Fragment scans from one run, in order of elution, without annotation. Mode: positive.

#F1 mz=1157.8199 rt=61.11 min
441.4867, 20.4
499.3890, 14.7
653.8582, 23.3
669.9409, 100.0
671.9127, 31.9
788.8798, 58.0
984.1827, 17.1
996.3535, 27.2
997.1362, 55.9
1077.3705, 63.9
1102.1206, 18.4
1122.3357, 15.7
1131.0784, 35.2
1140.0903, 47.1

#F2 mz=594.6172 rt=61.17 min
576.8228, 100.0
577.8074, 12.8

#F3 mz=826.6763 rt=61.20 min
184.1602, 46.7
185.1064, 6.4
186.1468, 3.6
641.8472, 2.0
683.8303, 9.7
685.0612, 11.0
685.8738, 100.0
767.8561, 14.8
768.8157, 4.8
809.0076, 19.8

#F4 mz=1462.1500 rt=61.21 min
392.4149, 35.2
393.4646, 21.1
589.8293, 13.4
590.8337, 13.7
591.8160, 7.3
712.8033, 4.9
714.9795, 3.5
730.8676, 55.6
731.8533, 100.0
732.8041, 63.1
955.2211, 9.8
981.1271, 9.0
982.2013, 18.6
983.2527, 17.4

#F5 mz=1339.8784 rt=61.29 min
260.1943, 26.7
377.6644, 30.2
457.1978, 13.3
537.7147, 30.5
608.5547, 13.4
775.0348, 34.6
796.8517, 24.5
939.9861, 10.5
1054.8309, 18.9
1137.1704, 57.8
1277.2983, 15.9
1296.1112, 17.2
1304.1451, 100.0
1324.2172, 21.9

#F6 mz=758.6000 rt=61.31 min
184.1292, 43.2
281.2476, 2.3
365.4133, 3.3
390.4346, 65.5
391.4397, 100.0
392.4492, 54.1
393.4426, 3.3
418.4604, 18.9
419.4858, 31.0
420.4916, 19.3
503.3423, 4.7
617.7973, 10.2
739.8717, 10.5
740.8394, 46.2

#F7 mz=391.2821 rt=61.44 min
113.0895, 27.7
149.0866, 77.7
167.1247, 19.1
261.1342, 21.1
277.1910, 2.2
279.2348, 100.0
306.2904, 2.1
373.3258, 8.7

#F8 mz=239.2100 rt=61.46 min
112.0865, 3.5
113.1511, 3.4
124.1285, 50.8
126.0938, 4.8
133.0964, 3.7
138.1698, 32.7
141.0273, 3.2
152.1004, 2.3
177.0050, 5.2
182.2003, 100.0
203.2521, 5.0

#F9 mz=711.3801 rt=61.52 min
319.3837, 25.9
336.8296, 11.0
340.1188, 30.3
411.4910, 5.1
437.4848, 5.7
577.8231, 14.7
578.7310, 5.0
586.8403, 5.4
587.8555, 5.8
590.6938, 6.8
612.8143, 9.5
665.6942, 6.5
692.9476, 18.9
694.3885, 100.0

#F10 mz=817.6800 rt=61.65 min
184.1037, 83.3
185.0541, 10.7
186.0768, 5.3
631.9281, 9.9
632.7788, 100.0
799.9086, 32.3

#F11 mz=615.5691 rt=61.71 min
264.3304, 8.2
279.3372, 32.0
469.6827, 2.9
503.7316, 2.7
541.7465, 4.5
557.7783, 7.2
559.7677, 3.2
579.8580, 6.9
585.8766, 4.7
596.7689, 28.7
597.7844, 100.0
598.6435, 5.7

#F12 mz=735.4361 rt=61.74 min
184.0994, 55.2
322.1602, 59.5
380.3311, 7.6
394.4192, 5.5
592.7930, 8.4
593.7821, 47.8
594.7499, 15.6
615.8948, 7.1
637.7584, 10.8
689.6683, 6.5
690.6906, 7.6
716.9609, 7.7
717.9288, 39.9
718.6317, 100.0

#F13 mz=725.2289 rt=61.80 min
390.4689, 32.3
425.6576, 26.0
577.7470, 64.0
578.8859, 17.2
608.9407, 24.9
627.8643, 16.6
661.9911, 21.0
666.7765, 34.3
669.7705, 40.4
681.6766, 74.6
682.7197, 47.2
706.9923, 100.0
707.8263, 82.7
708.6688, 26.7

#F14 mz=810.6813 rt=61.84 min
184.1467, 2.2
627.8812, 5.3
630.8132, 10.7
648.8625, 3.8
669.8728, 3.0
750.8766, 6.5
751.8153, 100.0
752.5326, 4.3
792.9155, 23.4

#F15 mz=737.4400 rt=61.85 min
322.1318, 14.2
323.1684, 9.3
324.1284, 20.2
379.4338, 100.0
438.4416, 5.5
443.4227, 4.3
591.8555, 8.7
604.8167, 10.3
613.7873, 5.5
638.8168, 4.0
639.7487, 3.8
718.3108, 11.6
719.6776, 37.2
720.6740, 78.3

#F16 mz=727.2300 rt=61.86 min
363.3633, 25.0
364.3787, 100.0
365.3987, 22.4
388.4117, 7.4
391.4263, 9.8
392.4257, 6.9
475.4753, 11.4
609.8772, 6.6
667.7109, 12.8
669.8488, 6.8
671.7461, 6.5
683.6857, 7.1
708.7675, 32.2
709.8735, 19.6

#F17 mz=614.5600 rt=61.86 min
315.3724, 18.0
357.2320, 7.3
389.4572, 8.0
440.6896, 8.4
441.7294, 6.9
453.6586, 6.8
468.7845, 9.0
469.7595, 19.5
483.7875, 10.0
579.7375, 74.9
584.8795, 7.5
595.8574, 100.0
596.8441, 94.9
597.7501, 92.7

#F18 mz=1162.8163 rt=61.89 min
478.4447, 19.7
562.8405, 16.9
648.8542, 14.5
657.9451, 33.8
658.7836, 100.0
659.9178, 14.6
674.7826, 37.7
676.4204, 22.3
677.0686, 63.0
796.9420, 15.6
811.1974, 26.6
836.7909, 14.9
1001.1271, 29.9
1145.1255, 17.6

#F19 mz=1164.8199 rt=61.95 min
379.7280, 51.7
524.4225, 55.2
547.9840, 49.0
674.8809, 69.7
679.0132, 100.0
730.7941, 86.4
771.2966, 54.5
788.4221, 72.0
826.7449, 55.1
991.1394, 54.6
1071.4365, 71.4
1076.8146, 49.4
1129.3577, 68.1
1147.3987, 89.7

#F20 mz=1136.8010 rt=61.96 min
620.7838, 8.2
630.8469, 25.1
631.9436, 55.0
632.8456, 57.2
648.8788, 28.3
649.8910, 78.9
650.9143, 100.0
794.9232, 7.8
811.1340, 12.5
811.8917, 8.2
812.9490, 9.9
973.9667, 11.7
975.0360, 45.0
1119.2626, 7.9

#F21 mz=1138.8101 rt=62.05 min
468.5468, 45.2
565.7351, 44.3
578.6323, 46.8
620.9475, 73.4
649.9401, 51.5
650.9555, 100.0
652.6324, 84.3
814.8660, 36.7
945.1249, 69.6
998.0233, 46.5
1018.9512, 59.6
1079.2894, 37.5
1103.2859, 91.8
1111.4264, 41.4

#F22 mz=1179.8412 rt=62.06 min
548.5104, 46.5
556.9413, 49.2
642.5411, 54.5
692.9799, 36.4
694.9407, 81.4
833.0997, 55.6
839.3813, 38.8
979.0753, 40.3
988.3741, 48.8
1001.2010, 35.5
1121.3778, 64.5
1153.5220, 65.7
1161.2057, 46.4
1163.4159, 100.0

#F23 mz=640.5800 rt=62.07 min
95.0855, 4.6
97.1016, 2.8
109.1012, 3.2
262.2533, 2.0
264.2685, 100.0
266.2842, 11.7
283.2632, 5.2
284.2946, 12.1
292.2998, 66.2
296.3304, 4.9
311.2952, 3.0
352.3922, 3.0
412.4151, 10.4
622.6079, 7.9

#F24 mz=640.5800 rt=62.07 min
339.3914, 9.5
341.4028, 8.7
584.6109, 2.2
604.7160, 3.0
605.7123, 20.5
621.8134, 13.4
622.8188, 100.0
623.7450, 29.2

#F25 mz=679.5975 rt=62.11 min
184.0729, 14.0
254.0529, 3.2
258.7367, 2.9
415.3248, 3.3
440.2041, 7.3
441.2087, 8.7
443.5078, 3.2
510.2829, 10.3
511.2873, 12.3
549.3211, 4.1
566.3461, 42.7
567.3496, 100.0
619.6535, 3.1
623.4102, 17.9

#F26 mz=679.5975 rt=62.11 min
566.7532, 3.8
567.6446, 10.7
619.7617, 6.7
621.7101, 3.5
622.6220, 15.4
623.6207, 100.0
624.4766, 2.8
644.8870, 2.6
660.8958, 5.0
661.8249, 20.0
662.8667, 6.5

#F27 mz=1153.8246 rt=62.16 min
544.5613, 21.0
554.5583, 21.7
586.5409, 25.1
712.6495, 25.3
733.8928, 40.3
759.3658, 26.4
812.9651, 24.6
920.1975, 42.5
926.0276, 45.9
965.9213, 26.0
1068.0482, 23.8
1097.2766, 28.6
1111.3749, 34.6
1137.1255, 100.0

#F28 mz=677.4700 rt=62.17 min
565.5565, 10.3
621.6110, 100.0
622.2963, 4.9

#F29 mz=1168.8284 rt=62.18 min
363.2582, 9.8
470.6620, 5.4
520.0553, 6.5
542.7052, 5.7
588.6993, 8.4
594.6615, 10.3
658.9860, 6.5
682.9067, 19.7
845.6123, 11.7
997.2350, 6.1
1007.1462, 44.7
1088.3137, 100.0
1125.4138, 6.3
1151.1959, 29.9

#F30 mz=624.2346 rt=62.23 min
149.0448, 53.7
167.0554, 19.6
209.0112, 3.8
221.0841, 87.9
225.0428, 100.0
227.0219, 4.3
239.0947, 56.5
281.0510, 21.6
285.0107, 3.9
295.1028, 11.3
299.0616, 38.8
355.0693, 5.9
359.0295, 3.4
605.6421, 4.4

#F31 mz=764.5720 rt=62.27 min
184.1433, 100.0
185.1232, 25.0
493.7507, 12.9
575.7808, 69.8
577.8112, 17.2
578.8329, 15.4
579.7743, 88.0
603.8235, 11.8
677.7554, 21.7
721.7483, 13.3
729.9196, 21.6
745.9916, 25.3
746.9557, 50.5
747.9960, 20.9

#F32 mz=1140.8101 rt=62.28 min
388.4239, 46.4
437.3148, 46.8
556.4609, 52.2
675.0424, 63.2
748.5991, 44.4
750.8367, 60.4
879.0524, 46.8
1001.2323, 53.3
1039.4948, 57.3
1081.0780, 86.1
1083.2738, 44.9
1098.0834, 42.5
1123.2583, 100.0
1124.0374, 47.2

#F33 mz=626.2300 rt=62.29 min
149.0448, 58.6
167.0552, 25.3
221.0840, 100.0
222.0845, 25.2
223.0808, 34.4
225.0428, 87.1
226.0426, 23.4
227.0385, 33.9
239.0948, 59.3
240.0951, 19.5
241.0912, 22.6
295.1029, 35.1
297.1008, 23.5
299.0616, 31.2

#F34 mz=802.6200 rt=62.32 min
184.0993, 13.1
185.0517, 2.8
659.8245, 6.9
660.8623, 12.6
661.8247, 100.0
662.7001, 2.2
678.8365, 2.9

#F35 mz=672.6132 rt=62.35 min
364.4344, 2.9
509.7269, 2.2
563.8043, 7.4
598.6329, 2.8
612.3638, 3.7
613.0475, 2.4
614.8003, 3.1
637.1147, 6.3
637.8657, 29.1
653.9017, 8.4
654.8958, 62.0
655.7940, 100.0
656.6015, 2.5

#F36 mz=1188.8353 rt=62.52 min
793.8877, 4.8
860.8866, 5.3
1027.0309, 100.0
1028.1035, 27.2
1171.3218, 8.7

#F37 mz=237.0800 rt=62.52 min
116.9681, 100.0
134.9786, 8.7
152.9890, 2.8
195.0359, 55.6

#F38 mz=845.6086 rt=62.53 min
104.1069, 3.4
124.9999, 3.9
146.9808, 2.5
184.0731, 100.0
185.0768, 19.2
186.0775, 14.6
661.6037, 4.3
787.5491, 2.7

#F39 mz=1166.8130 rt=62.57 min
582.2501, 50.2
592.5452, 30.1
606.5500, 24.0
662.8811, 26.3
680.9070, 50.0
839.0566, 22.1
857.0942, 25.2
883.0125, 34.8
966.3240, 19.7
1005.1637, 30.7
1030.4893, 22.1
1107.8269, 21.3
1149.2021, 100.0
1150.3129, 26.8

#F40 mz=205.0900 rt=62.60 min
110.9590, 6.5
131.9413, 4.0
135.0999, 17.8
139.0469, 6.1
145.1155, 4.4
146.8427, 2.8
149.1426, 100.0
149.9024, 8.1
164.1663, 27.4

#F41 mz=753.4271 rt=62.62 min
390.4397, 35.9
391.3915, 26.2
628.8092, 100.0
629.8950, 61.1
654.8922, 5.3
655.8925, 7.9
694.8590, 8.3
696.8296, 5.6
697.8943, 7.4
709.7366, 74.2
710.7805, 33.2
734.9365, 7.1
735.8542, 26.8
736.8467, 6.8

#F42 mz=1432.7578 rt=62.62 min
701.5703, 31.0
798.7231, 66.0
826.8186, 97.5
840.7692, 87.9
1053.1041, 48.8
1068.1473, 100.0
1163.8341, 33.7
1229.0140, 70.9
1230.2434, 70.2
1288.9883, 39.0
1330.2457, 38.6
1372.4937, 82.2
1397.6541, 75.4
1415.4927, 92.3

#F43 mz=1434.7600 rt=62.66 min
496.5948, 100.0
601.9850, 41.0
631.4319, 37.2
768.8227, 43.2
850.9468, 41.9
936.3894, 87.3
1064.2100, 56.6
1069.0356, 85.4
1070.9445, 77.4
1222.6288, 40.8
1232.0748, 49.8
1323.2902, 70.7
1341.4838, 77.6
1417.5686, 58.6

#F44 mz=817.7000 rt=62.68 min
184.1506, 100.0
185.0567, 22.0
186.1075, 5.4
632.7818, 2.8
799.9773, 10.8

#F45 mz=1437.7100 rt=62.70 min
352.2222, 71.3
564.3586, 47.6
661.0347, 46.6
678.5486, 84.7
765.6934, 46.3
825.8518, 100.0
834.8164, 54.1
842.7073, 66.1
865.8862, 48.7
866.8269, 52.0
1003.2672, 37.4
1249.4155, 55.6
1303.9001, 59.6
1378.2498, 58.2

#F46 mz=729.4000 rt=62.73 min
340.3738, 21.8
342.1652, 16.6
344.2341, 5.1
390.4059, 100.0
391.3977, 54.6
393.4265, 9.2
584.8688, 6.8
669.7006, 4.8
671.9764, 8.0
686.1743, 7.5
709.7065, 4.5
710.8799, 34.3
711.7935, 76.1
712.6753, 46.6

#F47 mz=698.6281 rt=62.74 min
95.0857, 4.5
107.0860, 4.2
247.7584, 3.9
311.2945, 79.7
312.2975, 100.0
313.3009, 31.5
335.2598, 7.7
397.7079, 4.2
530.3592, 6.1
537.0717, 4.1
586.4088, 19.6
595.2237, 3.8
642.4706, 4.6
642.5117, 5.5

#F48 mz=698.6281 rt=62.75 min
364.4416, 27.0
439.5186, 44.5
567.8053, 7.9
589.7764, 22.8
641.0153, 8.1
641.8775, 11.6
642.7512, 49.9
654.0659, 5.0
662.9324, 5.8
663.8243, 28.8
680.0948, 15.3
681.0388, 59.2
681.8340, 100.0
682.7455, 5.2

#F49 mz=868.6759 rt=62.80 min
184.1115, 100.0
184.8791, 4.9
208.1955, 3.8
604.6560, 2.6
661.8612, 3.8
683.8015, 60.6
771.0083, 2.8
781.9352, 6.7
808.7827, 4.0
809.8455, 5.4
810.9575, 2.2
851.1033, 2.8

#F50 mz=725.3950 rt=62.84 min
340.1552, 27.8
352.0922, 11.4
706.9496, 4.3
708.4363, 100.0
709.2167, 2.4

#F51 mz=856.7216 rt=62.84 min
116.0578, 5.4
146.9807, 13.0
184.0727, 23.9
282.2787, 5.8
328.3187, 7.5
449.2732, 5.6
477.9126, 5.6
490.6868, 5.0
672.6243, 10.7
673.6287, 100.0
676.6569, 21.5
732.7027, 5.3
797.6185, 32.3
838.4847, 5.0

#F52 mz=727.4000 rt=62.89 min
225.2721, 3.4
340.2523, 15.2
341.1120, 3.4
342.1655, 15.1
351.3890, 89.1
363.8692, 9.7
454.5176, 5.2
475.5060, 4.5
661.8657, 3.0
663.8182, 9.5
670.8539, 7.6
708.6476, 21.3
709.8564, 64.3
710.5548, 100.0

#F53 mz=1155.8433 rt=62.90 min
485.2182, 32.4
544.5258, 29.3
548.8745, 69.5
553.6777, 26.8
555.0267, 48.0
556.1890, 37.1
584.7823, 34.5
634.8665, 29.1
788.8582, 38.2
944.2336, 44.8
976.9349, 37.0
994.8940, 45.3
1112.8848, 46.8
1139.6644, 100.0

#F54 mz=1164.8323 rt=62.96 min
432.3669, 9.7
552.5466, 9.5
554.6584, 10.3
643.9708, 12.2
660.9265, 31.3
678.9708, 49.2
791.8468, 11.9
802.9001, 9.9
1002.0674, 23.9
1003.1190, 100.0
1055.2024, 9.0
1078.9198, 11.8
1132.1613, 9.5
1148.4720, 17.0

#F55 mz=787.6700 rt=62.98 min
184.1562, 100.0
185.0063, 9.6
602.6942, 2.1
646.2272, 2.4
646.8802, 10.2
749.8328, 7.7
750.8287, 3.9
751.8766, 4.0
769.0248, 2.4
769.9513, 22.7

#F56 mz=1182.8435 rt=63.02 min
578.7860, 22.4
597.1676, 21.4
679.0216, 35.1
695.9718, 22.6
696.9457, 74.6
819.0870, 40.9
833.3143, 55.9
841.0887, 90.2
1021.1589, 100.0
1101.7206, 23.5
1123.0453, 36.4
1147.6621, 29.4
1164.8833, 44.4
1165.5233, 35.4

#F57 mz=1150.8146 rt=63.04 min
354.6526, 28.0
548.4703, 46.3
549.2053, 23.0
633.9659, 25.8
645.0255, 31.7
645.9365, 50.9
646.8473, 100.0
662.9318, 33.8
664.9904, 85.2
677.7351, 25.8
988.1320, 64.3
989.0767, 28.8
1115.5542, 55.4
1133.0624, 75.3

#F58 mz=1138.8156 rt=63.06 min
403.4727, 17.0
431.7500, 10.6
534.3422, 25.3
536.6765, 77.8
540.6945, 14.3
551.7192, 9.7
653.0621, 100.0
654.5640, 15.2
815.0240, 26.9
827.1376, 20.8
1067.4977, 12.8
1070.4951, 10.9
1103.2479, 39.0
1121.2791, 34.2

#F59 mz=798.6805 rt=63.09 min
184.1577, 33.9
358.2389, 3.3
591.8294, 2.5
615.7167, 2.3
618.8854, 7.9
637.0178, 2.1
657.1781, 2.2
657.8239, 100.0
658.6831, 3.6
738.9185, 4.3
739.8364, 18.5
780.2894, 2.6
780.9458, 36.9
781.7522, 2.5

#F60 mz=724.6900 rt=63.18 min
390.4671, 10.2
600.8472, 9.8
605.8458, 6.6
615.9099, 3.8
623.5900, 8.4
664.8898, 4.2
666.9408, 35.1
667.8458, 3.9
679.5494, 100.0
681.7729, 25.8
689.9033, 12.2
705.9305, 14.8
706.8842, 35.2
707.8917, 21.1

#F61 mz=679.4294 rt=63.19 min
511.4185, 2.8
567.4507, 32.5
623.5066, 100.0
624.2349, 5.0
660.8972, 11.5
661.8714, 8.5

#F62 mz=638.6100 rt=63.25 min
267.2677, 45.5
281.2480, 87.3
282.2505, 100.0
283.2643, 75.6
296.3340, 19.6
311.2935, 86.8
323.3284, 31.1
338.3130, 30.0
339.3201, 29.3
350.3335, 16.6
396.3869, 21.5
604.6407, 28.4
619.6976, 24.0
620.6343, 45.7

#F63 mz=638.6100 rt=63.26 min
337.4021, 23.9
352.7613, 3.1
370.6649, 3.5
536.7948, 3.3
580.9214, 5.4
582.4266, 4.6
585.9871, 3.2
593.9165, 2.9
602.9261, 5.7
603.7375, 21.1
604.9705, 14.9
619.9516, 21.1
620.8749, 100.0
621.8848, 28.8

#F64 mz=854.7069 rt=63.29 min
104.1076, 2.1
125.0003, 4.0
146.9813, 2.3
184.0732, 100.0
185.0767, 9.6
207.9969, 2.9
670.6103, 5.6
671.6144, 51.3
713.6370, 2.3
794.6067, 2.8
795.6064, 27.5

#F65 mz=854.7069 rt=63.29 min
184.1078, 5.6
713.0277, 2.1
713.9127, 15.1
794.9259, 10.3
795.8927, 100.0
796.8715, 3.7
836.2206, 2.1
837.0197, 11.5

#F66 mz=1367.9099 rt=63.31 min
548.5474, 68.5
586.5231, 41.3
587.7318, 35.2
804.9762, 45.6
819.6837, 42.9
821.7220, 99.4
822.7520, 52.5
851.5756, 41.8
920.2169, 38.7
1049.4824, 36.0
1173.5619, 39.3
1277.6101, 41.7
1308.5067, 40.4
1350.7842, 100.0

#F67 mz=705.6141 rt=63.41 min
184.1089, 41.7
185.1949, 7.0
365.4197, 11.5
366.4146, 13.3
392.4126, 16.7
564.8758, 21.5
579.5309, 6.8
645.7794, 8.3
647.7319, 7.0
649.7465, 16.1
673.8864, 6.2
686.8910, 26.2
687.8721, 100.0
688.8419, 18.7

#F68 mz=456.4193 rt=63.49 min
302.3388, 3.7
335.3333, 5.3
339.7449, 9.0
352.6608, 8.7
367.4239, 5.3
368.2122, 3.1
373.9329, 3.3
397.4267, 3.6
398.3358, 7.6
400.6955, 100.0
420.7346, 5.5
439.5333, 38.4
440.4988, 5.9
447.7797, 3.9

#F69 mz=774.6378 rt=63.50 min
184.1091, 100.0
185.0897, 2.2
339.3680, 7.6
436.4724, 3.0
589.7388, 2.5
632.8152, 2.9
633.7603, 62.5
634.4312, 2.4
731.7131, 3.2
755.9823, 6.2
756.9036, 12.1
757.9191, 2.3

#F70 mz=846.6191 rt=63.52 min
97.1010, 2.5
123.1167, 2.0
124.9997, 3.6
135.1181, 2.1
146.9805, 2.4
184.0733, 100.0
185.0769, 15.6
186.0778, 9.2
205.0428, 2.1
227.1985, 2.3
464.0144, 4.3
575.4738, 2.3
660.6012, 2.3
661.6129, 15.2

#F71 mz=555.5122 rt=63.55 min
145.1543, 6.5
173.1165, 29.2
201.2150, 100.0
202.1879, 5.6
219.2652, 8.5
480.8285, 4.1
499.6733, 6.1
502.9401, 4.4
513.5922, 3.4
520.8312, 11.2
536.7592, 12.2
537.6635, 29.4
538.7632, 27.0

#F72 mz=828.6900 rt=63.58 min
184.1301, 100.0
185.1194, 15.3
643.8192, 14.9
666.9326, 3.3
685.9786, 3.9
687.1168, 6.4
687.8394, 44.2
740.0392, 2.1
741.7781, 2.7
768.9115, 3.9
769.8860, 7.5
810.0344, 2.2
810.9750, 45.7

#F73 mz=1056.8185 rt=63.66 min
454.4591, 15.8
463.4499, 30.2
470.4871, 18.5
498.5314, 15.6
604.7236, 31.0
605.7228, 34.6
749.7446, 43.2
801.7786, 17.8
881.8922, 66.0
895.9149, 31.5
910.0156, 20.2
1021.4276, 19.1
1039.0166, 100.0
1040.0536, 27.7

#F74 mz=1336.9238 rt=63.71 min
319.3648, 42.3
482.4632, 53.3
626.8202, 34.9
708.8201, 100.0
738.8887, 36.0
808.8440, 63.2
834.1414, 44.9
878.8842, 34.2
881.0779, 46.9
925.1937, 55.7
955.4399, 37.6
1001.1263, 50.8
1276.6244, 39.9
1319.6868, 79.8

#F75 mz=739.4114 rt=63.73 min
340.1432, 23.1
364.8479, 5.9
437.4838, 3.9
439.4868, 4.3
605.8634, 8.7
606.8140, 10.5
608.9132, 11.7
618.8326, 6.5
619.8627, 7.5
640.7987, 11.5
641.9012, 3.8
683.7736, 5.1
721.0934, 18.5
722.3920, 100.0

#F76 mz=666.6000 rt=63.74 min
630.8391, 6.2
631.7919, 9.8
648.0274, 15.8
648.9085, 100.0
649.8011, 26.6

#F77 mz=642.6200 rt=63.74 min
469.7385, 2.9
483.7212, 2.9
497.7440, 3.5
607.9634, 2.8
612.8522, 13.1
623.9007, 20.3
624.8400, 100.0
625.5457, 4.8

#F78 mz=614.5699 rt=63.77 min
341.4225, 20.9
357.3026, 2.6
482.8377, 3.0
483.7531, 6.7
496.7048, 30.2
497.7098, 100.0
498.5692, 2.5
550.8134, 4.9
551.8026, 45.6
558.7460, 5.0
579.7474, 38.0
595.9196, 5.5
596.8269, 16.0
597.7573, 19.3

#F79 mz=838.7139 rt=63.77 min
120.9662, 3.0
146.9817, 20.0
184.0731, 33.9
207.9978, 20.9
631.5651, 4.2
633.6425, 2.1
654.6141, 11.7
655.6196, 100.0
773.5354, 4.3
778.6036, 3.1
779.6130, 37.0

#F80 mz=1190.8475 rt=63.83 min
604.5400, 27.6
605.7460, 27.7
685.8594, 25.1
686.9154, 29.6
703.2096, 69.0
704.9649, 55.1
865.3628, 16.1
866.8925, 18.2
906.6729, 16.8
920.8120, 23.2
1027.9554, 14.4
1029.0353, 39.2
1173.3463, 100.0
1176.1466, 18.9

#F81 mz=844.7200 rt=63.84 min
124.9998, 6.7
184.0732, 100.0
185.0768, 27.1
186.0775, 14.4

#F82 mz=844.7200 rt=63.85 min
184.1342, 56.8
185.1331, 18.5
186.1197, 11.8
658.8285, 2.2
659.8273, 100.0
682.9989, 3.5
784.8772, 2.2
827.0028, 31.2

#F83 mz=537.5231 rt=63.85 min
127.0771, 6.4
155.1966, 13.6
225.2501, 33.9
239.2865, 6.7
267.3138, 5.8
281.3246, 100.0
282.1578, 11.7
477.8376, 5.8
504.3271, 24.8
508.7352, 24.0
509.8111, 24.2
518.7693, 27.1
519.7093, 66.8
520.3563, 68.9

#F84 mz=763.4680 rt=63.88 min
184.1170, 54.9
281.2116, 15.0
282.2181, 13.9
283.1934, 16.6
322.1707, 70.5
505.3825, 13.4
506.3280, 22.0
508.3171, 19.2
578.8108, 51.1
621.9188, 15.8
665.9204, 16.0
744.7222, 17.4
746.0192, 69.6
746.6870, 100.0

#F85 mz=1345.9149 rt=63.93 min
748.1387, 64.2
768.7506, 73.5
798.8016, 42.1
825.6862, 59.2
851.8923, 48.1
853.1787, 100.0
932.2661, 31.5
1143.8542, 88.2
1232.3777, 45.4
1287.5609, 48.7
1310.2535, 51.9
1314.4308, 47.1
1328.5682, 31.8
1329.7516, 44.2

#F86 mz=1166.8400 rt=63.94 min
535.6548, 35.3
635.4965, 44.9
678.1089, 33.8
687.7459, 58.4
729.6401, 49.6
782.8337, 44.3
842.5129, 43.5
868.9446, 64.5
950.1219, 67.4
1004.8759, 55.1
1055.2089, 59.2
1077.0416, 43.3
1149.4137, 100.0
1150.2305, 96.2

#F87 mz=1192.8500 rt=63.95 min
582.5275, 57.9
606.6694, 34.5
636.9466, 38.6
687.0657, 47.1
708.7881, 36.0
946.9409, 34.0
1064.2747, 46.3
1119.3496, 59.5
1122.0802, 41.2
1147.1475, 44.6
1148.2234, 63.2
1174.8129, 100.0
1175.4358, 38.1
1176.3795, 33.8

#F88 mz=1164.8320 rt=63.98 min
562.8967, 13.8
580.6730, 16.7
587.6631, 24.0
590.6208, 29.9
660.9539, 100.0
669.0664, 33.1
676.9979, 21.6
678.4113, 25.3
679.0648, 71.5
953.0548, 32.0
1003.1411, 26.5
1087.2598, 14.7
1089.3113, 21.0
1147.1459, 25.1

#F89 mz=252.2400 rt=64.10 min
140.1713, 15.8
153.1544, 23.2
180.2193, 100.0
180.9021, 4.5
195.2457, 9.6

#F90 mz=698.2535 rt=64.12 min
149.0448, 61.3
167.0553, 22.6
209.0115, 3.9
221.0841, 100.0
225.0428, 86.4
227.0220, 5.0
239.0947, 66.4
281.0510, 29.9
295.1029, 43.8
299.0616, 53.3
313.1139, 7.8
355.0696, 10.3
359.0287, 3.4
369.1216, 18.9

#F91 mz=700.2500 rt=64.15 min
149.0449, 71.5
167.0555, 23.2
221.0842, 100.0
222.0849, 28.6
223.0808, 31.4
225.0429, 80.8
227.0390, 25.3
239.0948, 66.3
241.0913, 21.2
295.1032, 48.3
297.1010, 33.0
299.0618, 38.0
301.0592, 23.5
371.1202, 26.0

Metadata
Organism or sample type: Homo sapiens
MS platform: LTQ Orbitrap Velos
Time: 24 h
Method: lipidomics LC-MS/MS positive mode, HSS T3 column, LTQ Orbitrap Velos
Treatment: mock infection
Material: primary human airway epithelial cells
Dataset: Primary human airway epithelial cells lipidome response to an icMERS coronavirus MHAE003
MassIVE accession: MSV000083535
